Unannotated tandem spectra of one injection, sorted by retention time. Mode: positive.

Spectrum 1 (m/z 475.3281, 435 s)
mz:89.064, h:14
mz:133.092, h:10
mz:154.093, h:6
mz:177.120, h:6
mz:207.063, h:3
mz:251.092, h:4
mz:277.106, h:4
mz:333.203, h:3
mz:472.318, h:41
mz:472.822, h:27
mz:473.365, h:100
mz:475.326, h:75

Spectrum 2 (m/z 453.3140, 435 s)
mz:89.064, h:14
mz:133.091, h:9
mz:177.121, h:8
mz:207.063, h:4
mz:233.081, h:5
mz:251.067, h:6
mz:277.112, h:7
mz:428.294, h:7
mz:428.791, h:4
mz:450.304, h:74
mz:450.806, h:46
mz:451.308, h:19
mz:451.807, h:6
mz:453.313, h:100

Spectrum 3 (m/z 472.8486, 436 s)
mz:85.107, h:27
mz:89.064, h:87
mz:124.083, h:18
mz:133.092, h:100
mz:142.092, h:41
mz:144.084, h:24
mz:149.106, h:19
mz:154.093, h:96
mz:177.122, h:50
mz:221.054, h:31
mz:221.145, h:21
mz:239.067, h:34
mz:333.199, h:18
mz:450.305, h:22

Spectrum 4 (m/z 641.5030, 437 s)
mz:71.088, h:9
mz:85.104, h:17
mz:87.048, h:9
mz:89.063, h:70
mz:99.121, h:7
mz:111.119, h:7
mz:117.095, h:6
mz:131.075, h:5
mz:133.090, h:100
mz:134.094, h:5
mz:177.118, h:52
mz:221.146, h:10
mz:607.373, h:5
mz:639.425, h:26

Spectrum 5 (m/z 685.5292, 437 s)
mz:71.089, h:8
mz:85.104, h:12
mz:87.047, h:7
mz:89.063, h:65
mz:117.094, h:9
mz:133.090, h:100
mz:134.094, h:8
mz:177.118, h:53
mz:178.120, h:6
mz:221.144, h:11
mz:271.271, h:6
mz:355.290, h:6
mz:682.474, h:7
mz:683.453, h:18

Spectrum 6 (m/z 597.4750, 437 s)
mz:71.088, h:8
mz:85.104, h:18
mz:89.063, h:65
mz:111.120, h:9
mz:117.094, h:6
mz:127.152, h:6
mz:133.090, h:100
mz:149.064, h:12
mz:163.082, h:12
mz:177.117, h:44
mz:233.085, h:12
mz:341.316, h:9
mz:381.104, h:13
mz:595.399, h:31

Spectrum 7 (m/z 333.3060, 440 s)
mz:71.087, h:10
mz:85.104, h:11
mz:89.062, h:16
mz:105.034, h:23
mz:149.062, h:100
mz:150.067, h:14
mz:151.098, h:9
mz:215.024, h:5
mz:233.078, h:5
mz:277.096, h:5

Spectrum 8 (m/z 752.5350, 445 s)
mz:751.531, h:100
mz:752.535, h:38

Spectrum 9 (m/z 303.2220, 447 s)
mz:71.015, h:15
mz:89.025, h:100
mz:90.029, h:3
mz:99.009, h:6
mz:117.020, h:4
mz:145.088, h:17

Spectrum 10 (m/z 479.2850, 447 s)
mz:85.104, h:10
mz:89.062, h:43
mz:133.088, h:49
mz:137.002, h:48
mz:177.115, h:24
mz:191.014, h:17
mz:200.998, h:9
mz:219.009, h:100
mz:220.015, h:10
mz:237.020, h:9
mz:275.073, h:8
mz:283.179, h:17
mz:465.387, h:7
mz:477.324, h:7

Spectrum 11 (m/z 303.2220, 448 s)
mz:71.015, h:25
mz:89.025, h:100
mz:99.010, h:5
mz:145.089, h:15
mz:249.046, h:4
mz:293.071, h:4

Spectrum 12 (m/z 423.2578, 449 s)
mz:134.987, h:12
mz:152.998, h:46
mz:162.982, h:35
mz:180.993, h:100
mz:181.996, h:4
mz:199.004, h:16
mz:237.057, h:4

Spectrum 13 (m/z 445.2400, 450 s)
mz:179.072, h:5
mz:259.039, h:4
mz:315.102, h:5
mz:333.113, h:3
mz:389.176, h:8
mz:443.342, h:100
mz:445.241, h:17

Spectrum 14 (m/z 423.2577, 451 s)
mz:134.987, h:12
mz:152.997, h:53
mz:162.982, h:38
mz:180.993, h:100
mz:181.996, h:4
mz:199.003, h:16
mz:237.056, h:4

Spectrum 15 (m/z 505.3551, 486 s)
mz:501.386, h:3
mz:502.385, h:81
mz:503.387, h:29
mz:505.355, h:100

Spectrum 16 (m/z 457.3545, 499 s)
mz:105.036, h:7
mz:121.102, h:8
mz:135.119, h:8
mz:137.099, h:5
mz:149.061, h:11
mz:169.015, h:11
mz:197.010, h:10
mz:199.027, h:13
mz:227.177, h:5
mz:233.150, h:5
mz:441.347, h:5
mz:454.353, h:5
mz:455.351, h:13
mz:457.353, h:100

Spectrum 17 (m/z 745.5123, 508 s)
mz:184.076, h:3
mz:309.282, h:2
mz:310.287, h:2
mz:311.284, h:1
mz:337.107, h:2
mz:366.148, h:1
mz:411.362, h:1
mz:742.522, h:2
mz:743.504, h:3
mz:743.924, h:1
mz:745.513, h:100

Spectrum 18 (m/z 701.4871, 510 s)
mz:177.113, h:1
mz:184.076, h:2
mz:277.218, h:1
mz:309.278, h:2
mz:310.286, h:2
mz:311.285, h:1
mz:335.225, h:1
mz:337.108, h:1
mz:365.139, h:3
mz:409.271, h:1
mz:438.290, h:1
mz:698.465, h:2
mz:699.466, h:3
mz:701.485, h:100

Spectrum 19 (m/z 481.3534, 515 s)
mz:97.102, h:2
mz:227.132, h:2
mz:478.348, h:4
mz:479.284, h:3
mz:479.338, h:3
mz:481.353, h:100

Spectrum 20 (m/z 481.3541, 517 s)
mz:97.104, h:7
mz:107.086, h:5
mz:109.101, h:6
mz:125.097, h:16
mz:189.113, h:6
mz:478.342, h:9
mz:479.334, h:6
mz:481.354, h:100

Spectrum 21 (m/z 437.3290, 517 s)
mz:149.059, h:10
mz:173.136, h:20
mz:187.150, h:13
mz:201.165, h:9
mz:215.181, h:13
mz:311.276, h:88
mz:312.279, h:21
mz:324.287, h:9
mz:423.326, h:14
mz:437.328, h:100

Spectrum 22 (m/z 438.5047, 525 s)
mz:95.087, h:4
mz:107.084, h:4
mz:121.103, h:5
mz:123.118, h:6
mz:135.118, h:7
mz:137.133, h:5
mz:149.130, h:5
mz:161.135, h:6
mz:173.131, h:5
mz:187.111, h:7
mz:233.156, h:6
mz:340.277, h:11
mz:341.281, h:5
mz:438.505, h:100

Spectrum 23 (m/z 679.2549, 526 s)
mz:337.107, h:49
mz:338.111, h:10
mz:365.138, h:100
mz:366.140, h:21
mz:367.145, h:3

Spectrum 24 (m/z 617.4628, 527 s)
mz:317.174, h:8
mz:331.956, h:4
mz:337.107, h:4
mz:351.960, h:3
mz:393.976, h:8
mz:413.982, h:5
mz:415.975, h:6
mz:455.989, h:8
mz:475.996, h:9
mz:477.992, h:14
mz:540.005, h:41
mz:558.019, h:10
mz:615.447, h:9
mz:617.464, h:100

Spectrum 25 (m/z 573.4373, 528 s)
mz:133.090, h:3
mz:135.114, h:3
mz:257.029, h:7
mz:258.032, h:3
mz:261.112, h:13
mz:337.105, h:21
mz:338.106, h:4
mz:365.138, h:8
mz:366.137, h:2
mz:570.414, h:3
mz:570.445, h:4
mz:571.421, h:10
mz:573.436, h:100

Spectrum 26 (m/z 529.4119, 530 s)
mz:135.119, h:2
mz:163.153, h:2
mz:189.164, h:1
mz:207.067, h:2
mz:251.060, h:3
mz:527.393, h:2
mz:529.412, h:100

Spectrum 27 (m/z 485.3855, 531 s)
mz:466.401, h:4
mz:483.353, h:4
mz:485.385, h:100

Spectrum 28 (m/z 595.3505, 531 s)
mz:199.132, h:15
mz:261.132, h:8
mz:337.114, h:9
mz:465.215, h:6
mz:481.206, h:6
mz:519.254, h:6
mz:537.270, h:37
mz:538.278, h:7
mz:539.284, h:12
mz:592.417, h:10
mz:593.334, h:88
mz:593.407, h:15
mz:593.525, h:5
mz:595.347, h:100

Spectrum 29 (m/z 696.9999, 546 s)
mz:115.075, h:63
mz:117.090, h:100
mz:133.087, h:41
mz:175.135, h:48
mz:186.124, h:75
mz:227.128, h:54
mz:233.176, h:47
mz:447.297, h:49
mz:448.296, h:38
mz:563.375, h:37
mz:679.457, h:41
mz:693.446, h:53
mz:694.469, h:45
mz:695.474, h:42

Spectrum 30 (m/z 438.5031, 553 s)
mz:95.087, h:4
mz:121.101, h:4
mz:123.117, h:3
mz:137.134, h:3
mz:145.100, h:2
mz:147.118, h:4
mz:149.091, h:2
mz:159.118, h:2
mz:161.133, h:2
mz:175.149, h:3
mz:189.164, h:3
mz:233.156, h:3
mz:421.351, h:5
mz:438.503, h:100

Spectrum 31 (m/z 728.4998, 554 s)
mz:117.091, h:6
mz:175.134, h:3
mz:186.127, h:3
mz:389.253, h:5
mz:447.296, h:5
mz:505.335, h:5
mz:563.382, h:6
mz:621.417, h:4
mz:679.463, h:3
mz:725.500, h:17
mz:725.831, h:17
mz:726.168, h:13
mz:726.502, h:6
mz:728.500, h:100

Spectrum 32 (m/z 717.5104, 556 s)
mz:115.076, h:56
mz:117.091, h:100
mz:157.103, h:30
mz:157.123, h:46
mz:175.132, h:76
mz:186.125, h:37
mz:233.176, h:44
mz:389.252, h:67
mz:447.292, h:95
mz:505.337, h:65
mz:563.380, h:47
mz:621.420, h:60
mz:679.461, h:55
mz:715.532, h:28

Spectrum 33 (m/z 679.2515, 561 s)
mz:337.104, h:46
mz:338.109, h:10
mz:365.136, h:100
mz:366.141, h:23

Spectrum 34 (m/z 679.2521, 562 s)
mz:337.105, h:49
mz:338.110, h:10
mz:365.137, h:100
mz:366.139, h:25

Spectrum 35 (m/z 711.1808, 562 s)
mz:87.045, h:32
mz:99.082, h:23
mz:108.086, h:54
mz:117.090, h:47
mz:137.107, h:25
mz:157.123, h:26
mz:175.133, h:31
mz:233.174, h:32
mz:337.104, h:22
mz:365.137, h:100
mz:366.139, h:95
mz:367.142, h:20
mz:563.376, h:22
mz:709.414, h:54

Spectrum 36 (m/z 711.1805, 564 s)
mz:87.045, h:30
mz:99.081, h:23
mz:108.086, h:28
mz:117.091, h:44
mz:137.107, h:23
mz:157.122, h:22
mz:175.135, h:40
mz:233.175, h:27
mz:365.137, h:100
mz:366.139, h:78
mz:367.145, h:19
mz:505.335, h:20
mz:709.423, h:27
mz:709.494, h:19

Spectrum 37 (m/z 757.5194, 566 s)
mz:117.091, h:4
mz:157.104, h:3
mz:175.132, h:4
mz:184.073, h:12
mz:186.125, h:4
mz:389.250, h:5
mz:447.291, h:6
mz:505.336, h:5
mz:563.378, h:5
mz:621.419, h:3
mz:679.461, h:3
mz:737.501, h:2
mz:755.562, h:4
mz:757.521, h:100

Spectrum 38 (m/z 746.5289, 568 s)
mz:99.081, h:23
mz:115.076, h:47
mz:117.091, h:80
mz:157.123, h:40
mz:175.134, h:78
mz:184.073, h:47
mz:233.176, h:35
mz:389.251, h:69
mz:447.293, h:100
mz:505.335, h:76
mz:563.377, h:61
mz:621.421, h:54
mz:679.461, h:41
mz:737.502, h:29

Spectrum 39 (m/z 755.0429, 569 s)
mz:115.076, h:36
mz:117.091, h:100
mz:157.104, h:42
mz:175.132, h:81
mz:184.074, h:78
mz:186.126, h:44
mz:233.174, h:44
mz:389.253, h:50
mz:447.292, h:87
mz:505.334, h:74
mz:563.377, h:67
mz:621.421, h:67
mz:679.460, h:60
mz:737.506, h:44

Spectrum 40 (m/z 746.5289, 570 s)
mz:115.076, h:68
mz:117.092, h:100
mz:157.123, h:36
mz:175.133, h:70
mz:184.074, h:52
mz:233.175, h:45
mz:389.251, h:71
mz:445.273, h:35
mz:447.292, h:62
mz:505.334, h:58
mz:563.377, h:48
mz:621.421, h:55
mz:679.457, h:41
mz:737.503, h:34

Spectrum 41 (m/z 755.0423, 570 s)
mz:115.077, h:42
mz:117.091, h:89
mz:157.103, h:57
mz:175.134, h:83
mz:184.073, h:72
mz:186.123, h:45
mz:233.176, h:48
mz:389.252, h:85
mz:447.296, h:100
mz:505.335, h:66
mz:563.378, h:73
mz:621.412, h:61
mz:679.460, h:52
mz:753.533, h:41

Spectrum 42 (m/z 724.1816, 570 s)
mz:117.091, h:64
mz:175.133, h:57
mz:233.176, h:47
mz:380.249, h:46
mz:409.269, h:61
mz:438.289, h:73
mz:447.292, h:87
mz:467.309, h:62
mz:496.332, h:75
mz:505.338, h:52
mz:621.422, h:63
mz:679.461, h:60
mz:721.490, h:100
mz:722.491, h:57

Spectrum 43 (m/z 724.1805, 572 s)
mz:117.091, h:84
mz:175.133, h:56
mz:380.247, h:70
mz:389.251, h:92
mz:409.271, h:58
mz:438.288, h:98
mz:447.292, h:92
mz:467.309, h:100
mz:505.330, h:63
mz:525.351, h:53
mz:563.376, h:67
mz:621.422, h:76
mz:679.458, h:78
mz:721.489, h:75

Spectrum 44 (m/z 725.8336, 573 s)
mz:117.091, h:9
mz:175.133, h:6
mz:380.247, h:7
mz:409.268, h:7
mz:438.291, h:7
mz:438.795, h:5
mz:447.295, h:8
mz:467.310, h:6
mz:505.339, h:7
mz:554.376, h:7
mz:563.375, h:5
mz:621.421, h:8
mz:679.461, h:5
mz:725.834, h:100

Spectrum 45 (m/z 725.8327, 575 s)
mz:117.091, h:8
mz:175.133, h:7
mz:380.247, h:6
mz:389.248, h:7
mz:409.268, h:9
mz:438.288, h:10
mz:447.294, h:9
mz:467.308, h:11
mz:467.812, h:5
mz:496.331, h:10
mz:505.335, h:8
mz:621.418, h:7
mz:679.458, h:10
mz:725.833, h:100

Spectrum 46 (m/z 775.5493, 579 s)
mz:99.080, h:31
mz:115.076, h:39
mz:117.092, h:100
mz:157.123, h:51
mz:175.133, h:79
mz:233.175, h:47
mz:313.199, h:32
mz:389.250, h:62
mz:447.294, h:83
mz:505.335, h:64
mz:563.377, h:46
mz:621.418, h:60
mz:679.464, h:38
mz:737.504, h:39

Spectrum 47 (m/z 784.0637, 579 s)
mz:115.076, h:28
mz:117.091, h:93
mz:157.122, h:34
mz:175.133, h:68
mz:184.073, h:100
mz:186.125, h:42
mz:233.173, h:31
mz:389.252, h:52
mz:447.293, h:66
mz:505.335, h:61
mz:563.377, h:53
mz:621.421, h:51
mz:679.459, h:41
mz:737.504, h:32

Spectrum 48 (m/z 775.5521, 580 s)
mz:115.076, h:45
mz:117.091, h:100
mz:157.105, h:43
mz:157.122, h:50
mz:175.134, h:76
mz:186.125, h:49
mz:233.175, h:49
mz:389.250, h:60
mz:447.293, h:88
mz:505.335, h:65
mz:563.378, h:69
mz:621.419, h:63
mz:679.461, h:67
mz:737.506, h:36

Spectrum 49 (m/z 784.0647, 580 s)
mz:115.076, h:29
mz:117.091, h:100
mz:157.122, h:45
mz:175.134, h:77
mz:184.074, h:97
mz:186.124, h:31
mz:233.175, h:40
mz:389.252, h:58
mz:447.293, h:67
mz:505.335, h:70
mz:563.379, h:52
mz:621.419, h:45
mz:679.456, h:41
mz:737.504, h:32

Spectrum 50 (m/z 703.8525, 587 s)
mz:108.087, h:3
mz:115.076, h:5
mz:117.092, h:15
mz:157.120, h:4
mz:175.135, h:13
mz:184.074, h:17
mz:233.176, h:4
mz:339.292, h:4
mz:365.136, h:100
mz:366.139, h:22
mz:701.499, h:4

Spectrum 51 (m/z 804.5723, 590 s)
mz:115.075, h:17
mz:117.091, h:44
mz:157.123, h:18
mz:175.133, h:34
mz:186.125, h:18
mz:233.176, h:18
mz:389.251, h:26
mz:447.292, h:39
mz:505.336, h:29
mz:563.376, h:28
mz:621.419, h:27
mz:679.460, h:21
mz:737.506, h:22
mz:802.887, h:100

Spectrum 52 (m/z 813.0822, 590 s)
mz:99.081, h:39
mz:117.091, h:97
mz:157.106, h:40
mz:157.121, h:54
mz:175.133, h:98
mz:186.125, h:70
mz:233.175, h:76
mz:389.250, h:85
mz:447.292, h:89
mz:505.335, h:91
mz:563.377, h:100
mz:621.417, h:78
mz:679.461, h:65
mz:737.505, h:56

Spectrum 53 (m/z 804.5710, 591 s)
mz:115.076, h:28
mz:117.091, h:63
mz:157.123, h:30
mz:175.132, h:52
mz:186.125, h:25
mz:233.175, h:30
mz:389.251, h:40
mz:447.294, h:49
mz:505.336, h:47
mz:563.378, h:45
mz:621.419, h:36
mz:679.459, h:41
mz:737.500, h:26
mz:802.890, h:100

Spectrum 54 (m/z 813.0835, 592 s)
mz:99.081, h:33
mz:117.091, h:100
mz:157.106, h:52
mz:175.132, h:94
mz:186.125, h:64
mz:233.174, h:59
mz:389.250, h:67
mz:447.292, h:88
mz:505.335, h:80
mz:563.376, h:76
mz:621.419, h:83
mz:679.461, h:78
mz:737.503, h:56
mz:795.546, h:42

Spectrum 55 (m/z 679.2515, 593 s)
mz:337.105, h:45
mz:338.109, h:9
mz:365.136, h:100
mz:366.140, h:24

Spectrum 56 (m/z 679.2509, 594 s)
mz:337.105, h:50
mz:338.109, h:11
mz:365.136, h:100
mz:366.139, h:21

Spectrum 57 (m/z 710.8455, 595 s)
mz:99.081, h:4
mz:108.086, h:11
mz:115.075, h:6
mz:117.092, h:12
mz:137.106, h:4
mz:157.123, h:8
mz:166.129, h:5
mz:175.134, h:7
mz:186.125, h:4
mz:233.175, h:6
mz:365.136, h:100
mz:366.139, h:32
mz:367.145, h:5
mz:505.335, h:5

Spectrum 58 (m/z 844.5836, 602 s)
mz:117.091, h:7
mz:157.123, h:3
mz:175.134, h:5
mz:186.124, h:6
mz:233.174, h:3
mz:389.251, h:7
mz:447.293, h:7
mz:505.336, h:7
mz:563.378, h:9
mz:621.417, h:7
mz:679.463, h:6
mz:737.501, h:6
mz:795.542, h:4
mz:844.585, h:100

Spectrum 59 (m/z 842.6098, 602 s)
mz:117.091, h:98
mz:157.106, h:41
mz:157.122, h:55
mz:175.133, h:94
mz:186.124, h:54
mz:233.175, h:59
mz:389.254, h:75
mz:447.292, h:72
mz:505.334, h:85
mz:563.377, h:81
mz:621.418, h:100
mz:679.460, h:76
mz:737.502, h:60
mz:795.544, h:57

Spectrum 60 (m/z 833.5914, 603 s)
mz:115.076, h:50
mz:117.092, h:100
mz:157.122, h:52
mz:175.134, h:91
mz:186.125, h:41
mz:233.175, h:54
mz:389.253, h:50
mz:447.293, h:74
mz:505.337, h:57
mz:563.377, h:59
mz:621.421, h:57
mz:679.463, h:58
mz:737.504, h:51
mz:795.542, h:40

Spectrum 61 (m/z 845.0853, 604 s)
mz:117.091, h:6
mz:175.133, h:4
mz:186.125, h:5
mz:233.175, h:4
mz:389.252, h:5
mz:447.293, h:8
mz:505.334, h:7
mz:563.377, h:7
mz:621.418, h:7
mz:679.461, h:6
mz:737.501, h:5
mz:795.548, h:4
mz:843.575, h:11
mz:845.085, h:100

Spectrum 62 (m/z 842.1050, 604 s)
mz:117.091, h:100
mz:157.104, h:43
mz:157.122, h:43
mz:175.133, h:79
mz:186.126, h:48
mz:233.175, h:35
mz:389.250, h:66
mz:447.293, h:77
mz:505.336, h:83
mz:563.376, h:78
mz:621.417, h:67
mz:679.461, h:82
mz:737.502, h:56
mz:795.543, h:38

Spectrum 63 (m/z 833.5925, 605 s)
mz:115.075, h:47
mz:117.091, h:100
mz:157.105, h:34
mz:157.122, h:43
mz:175.133, h:76
mz:186.124, h:36
mz:233.175, h:50
mz:389.252, h:57
mz:447.294, h:68
mz:505.333, h:47
mz:563.377, h:59
mz:621.418, h:53
mz:679.460, h:56
mz:737.505, h:45

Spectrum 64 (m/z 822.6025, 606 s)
mz:87.044, h:37
mz:99.081, h:39
mz:108.086, h:69
mz:115.076, h:48
mz:117.091, h:100
mz:137.108, h:38
mz:157.123, h:58
mz:166.130, h:18
mz:175.133, h:96
mz:233.175, h:57
mz:234.180, h:8
mz:291.220, h:21
mz:349.260, h:9
mz:367.271, h:15

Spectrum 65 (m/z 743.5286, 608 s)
mz:117.092, h:70
mz:175.133, h:74
mz:262.253, h:74
mz:409.265, h:59
mz:438.287, h:97
mz:447.294, h:87
mz:467.308, h:100
mz:496.331, h:66
mz:505.334, h:59
mz:525.349, h:56
mz:563.374, h:57
mz:621.421, h:62
mz:679.460, h:64
mz:737.502, h:63

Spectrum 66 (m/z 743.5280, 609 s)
mz:117.090, h:92
mz:186.126, h:64
mz:380.247, h:63
mz:389.252, h:93
mz:409.270, h:69
mz:438.289, h:61
mz:447.290, h:84
mz:467.312, h:82
mz:496.331, h:67
mz:525.350, h:58
mz:563.377, h:100
mz:621.424, h:69
mz:679.460, h:75
mz:737.507, h:86

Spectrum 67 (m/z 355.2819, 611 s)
mz:105.033, h:5
mz:353.266, h:5
mz:355.283, h:100

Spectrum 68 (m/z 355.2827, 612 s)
mz:105.032, h:9
mz:149.058, h:6
mz:355.282, h:100

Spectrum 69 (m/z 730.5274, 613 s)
mz:99.081, h:29
mz:108.086, h:68
mz:115.077, h:34
mz:117.091, h:100
mz:137.107, h:42
mz:157.123, h:50
mz:166.129, h:33
mz:175.133, h:76
mz:195.148, h:27
mz:233.175, h:39
mz:389.253, h:26
mz:505.340, h:24
mz:563.378, h:28
mz:679.458, h:24

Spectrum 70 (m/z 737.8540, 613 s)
mz:117.092, h:100
mz:157.124, h:55
mz:175.133, h:70
mz:380.248, h:56
mz:409.267, h:57
mz:438.291, h:67
mz:447.293, h:93
mz:467.309, h:71
mz:496.329, h:54
mz:505.335, h:76
mz:525.348, h:56
mz:563.376, h:77
mz:621.416, h:55
mz:679.460, h:58

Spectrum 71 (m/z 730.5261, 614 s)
mz:87.045, h:38
mz:99.081, h:38
mz:108.087, h:92
mz:115.076, h:49
mz:117.091, h:100
mz:137.107, h:43
mz:157.123, h:46
mz:175.133, h:75
mz:233.175, h:51
mz:262.253, h:60
mz:263.258, h:40
mz:389.251, h:28
mz:447.291, h:34
mz:679.465, h:31

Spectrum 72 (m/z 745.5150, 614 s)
mz:117.091, h:15
mz:380.245, h:14
mz:389.250, h:12
mz:409.267, h:17
mz:438.288, h:19
mz:447.293, h:20
mz:467.312, h:19
mz:496.330, h:14
mz:525.351, h:16
mz:554.374, h:13
mz:621.416, h:12
mz:679.460, h:14
mz:737.500, h:20
mz:745.516, h:100

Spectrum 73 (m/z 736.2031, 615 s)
mz:117.091, h:100
mz:175.133, h:79
mz:233.173, h:51
mz:380.248, h:69
mz:389.251, h:78
mz:409.269, h:72
mz:438.286, h:70
mz:447.293, h:76
mz:467.311, h:83
mz:496.331, h:70
mz:505.334, h:72
mz:525.357, h:50
mz:563.375, h:63
mz:621.418, h:59

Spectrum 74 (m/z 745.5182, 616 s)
mz:117.091, h:17
mz:175.133, h:14
mz:380.249, h:14
mz:409.266, h:16
mz:438.290, h:22
mz:447.295, h:14
mz:467.311, h:22
mz:467.812, h:13
mz:496.328, h:15
mz:505.336, h:19
mz:621.416, h:12
mz:679.460, h:14
mz:737.503, h:18
mz:745.516, h:100

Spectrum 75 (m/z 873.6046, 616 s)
mz:117.092, h:8
mz:157.123, h:5
mz:175.134, h:8
mz:186.123, h:6
mz:233.176, h:5
mz:389.251, h:8
mz:447.294, h:8
mz:505.334, h:7
mz:563.377, h:8
mz:621.421, h:12
mz:679.459, h:9
mz:737.505, h:6
mz:795.543, h:6
mz:873.605, h:100

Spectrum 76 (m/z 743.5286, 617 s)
mz:117.091, h:100
mz:175.132, h:63
mz:380.245, h:57
mz:389.252, h:52
mz:409.266, h:61
mz:438.288, h:74
mz:447.295, h:76
mz:467.310, h:69
mz:496.330, h:85
mz:496.831, h:52
mz:505.333, h:71
mz:563.377, h:77
mz:679.459, h:77
mz:737.500, h:83

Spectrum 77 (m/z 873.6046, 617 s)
mz:117.091, h:10
mz:157.104, h:4
mz:175.134, h:7
mz:186.124, h:7
mz:215.145, h:4
mz:389.251, h:8
mz:447.295, h:9
mz:505.334, h:10
mz:563.378, h:9
mz:621.419, h:8
mz:679.462, h:8
mz:737.503, h:7
mz:795.548, h:7
mz:873.605, h:100

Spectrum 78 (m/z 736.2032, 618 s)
mz:117.091, h:95
mz:157.123, h:56
mz:175.133, h:95
mz:233.176, h:53
mz:389.252, h:55
mz:409.268, h:88
mz:438.288, h:85
mz:447.293, h:100
mz:467.308, h:93
mz:496.330, h:83
mz:505.334, h:73
mz:525.352, h:54
mz:563.376, h:65
mz:621.418, h:68

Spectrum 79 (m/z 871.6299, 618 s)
mz:117.091, h:97
mz:157.104, h:38
mz:157.122, h:55
mz:175.133, h:71
mz:186.125, h:49
mz:233.175, h:61
mz:389.250, h:56
mz:447.293, h:100
mz:505.334, h:82
mz:563.375, h:76
mz:621.419, h:82
mz:679.462, h:76
mz:737.503, h:63
mz:795.545, h:50

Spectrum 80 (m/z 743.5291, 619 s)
mz:117.091, h:88
mz:175.133, h:71
mz:389.249, h:77
mz:409.265, h:79
mz:438.288, h:83
mz:447.292, h:100
mz:467.312, h:62
mz:496.329, h:67
mz:505.336, h:61
mz:525.350, h:81
mz:563.375, h:76
mz:621.420, h:75
mz:679.463, h:85
mz:737.503, h:86

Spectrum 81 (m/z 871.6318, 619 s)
mz:117.091, h:100
mz:157.104, h:41
mz:157.123, h:52
mz:175.132, h:99
mz:186.124, h:46
mz:233.176, h:42
mz:389.253, h:75
mz:447.293, h:63
mz:505.335, h:75
mz:563.375, h:97
mz:621.419, h:89
mz:679.459, h:83
mz:737.500, h:75
mz:795.544, h:55

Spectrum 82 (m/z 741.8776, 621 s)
mz:117.092, h:83
mz:389.252, h:68
mz:409.269, h:87
mz:438.290, h:93
mz:447.295, h:68
mz:467.311, h:100
mz:467.810, h:58
mz:496.332, h:77
mz:505.335, h:65
mz:525.351, h:66
mz:554.372, h:55
mz:621.420, h:63
mz:679.459, h:67
mz:737.503, h:60

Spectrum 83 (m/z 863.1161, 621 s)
mz:99.080, h:30
mz:117.091, h:100
mz:157.123, h:53
mz:175.133, h:72
mz:233.175, h:59
mz:389.251, h:56
mz:447.291, h:53
mz:505.337, h:54
mz:563.373, h:42
mz:621.419, h:50
mz:679.460, h:44
mz:737.499, h:32
mz:795.542, h:30
mz:853.586, h:31

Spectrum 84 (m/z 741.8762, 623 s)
mz:117.091, h:80
mz:175.134, h:74
mz:389.251, h:66
mz:409.268, h:83
mz:438.287, h:100
mz:447.292, h:81
mz:467.310, h:82
mz:496.330, h:75
mz:505.336, h:64
mz:525.351, h:59
mz:563.376, h:55
mz:621.417, h:62
mz:679.463, h:57
mz:737.506, h:72

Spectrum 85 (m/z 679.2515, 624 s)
mz:337.105, h:48
mz:338.109, h:8
mz:365.137, h:100
mz:366.140, h:20
mz:664.630, h:3

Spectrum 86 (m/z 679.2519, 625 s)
mz:280.265, h:3
mz:337.105, h:50
mz:338.108, h:10
mz:365.136, h:100
mz:366.139, h:23
mz:367.139, h:4
mz:664.628, h:4

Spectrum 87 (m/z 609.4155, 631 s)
mz:117.090, h:4
mz:155.079, h:7
mz:174.072, h:13
mz:203.091, h:6
mz:232.113, h:10
mz:247.049, h:4
mz:249.063, h:5
mz:261.135, h:5
mz:389.251, h:9
mz:438.288, h:6
mz:447.291, h:10
mz:505.339, h:8
mz:563.373, h:9
mz:609.413, h:100

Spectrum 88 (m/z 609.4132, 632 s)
mz:117.092, h:7
mz:174.072, h:11
mz:203.094, h:9
mz:232.113, h:6
mz:249.063, h:5
mz:290.155, h:4
mz:313.200, h:4
mz:351.228, h:4
mz:389.252, h:8
mz:409.269, h:7
mz:447.292, h:11
mz:505.336, h:6
mz:563.379, h:9
mz:609.414, h:100

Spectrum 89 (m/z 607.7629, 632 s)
mz:117.091, h:51
mz:174.073, h:100
mz:175.073, h:31
mz:203.092, h:51
mz:204.092, h:30
mz:232.116, h:64
mz:233.111, h:43
mz:380.249, h:35
mz:389.249, h:64
mz:409.269, h:54
mz:447.293, h:90
mz:467.310, h:37
mz:505.334, h:59
mz:563.375, h:65

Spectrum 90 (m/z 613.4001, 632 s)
mz:174.073, h:21
mz:203.091, h:20
mz:232.112, h:15
mz:247.048, h:14
mz:249.063, h:20
mz:307.103, h:15
mz:365.140, h:12
mz:481.227, h:12
mz:505.338, h:15
mz:563.377, h:21
mz:609.751, h:38
mz:610.083, h:100
mz:610.416, h:60
mz:610.753, h:25

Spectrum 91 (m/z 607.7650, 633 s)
mz:117.091, h:62
mz:174.072, h:88
mz:175.133, h:31
mz:203.096, h:34
mz:261.133, h:38
mz:331.207, h:46
mz:365.142, h:34
mz:380.247, h:38
mz:389.253, h:100
mz:438.294, h:43
mz:447.294, h:69
mz:467.313, h:38
mz:505.335, h:76
mz:563.376, h:52

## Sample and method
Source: Homo sapiens
Instrument: maXis
Preparation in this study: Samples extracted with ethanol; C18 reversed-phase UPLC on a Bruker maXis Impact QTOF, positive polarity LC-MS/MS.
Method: C18 RP-UPLC maXis Impact positive mode
Material: oral cavity swab
Clinical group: healthy late preterm infant
Keywords: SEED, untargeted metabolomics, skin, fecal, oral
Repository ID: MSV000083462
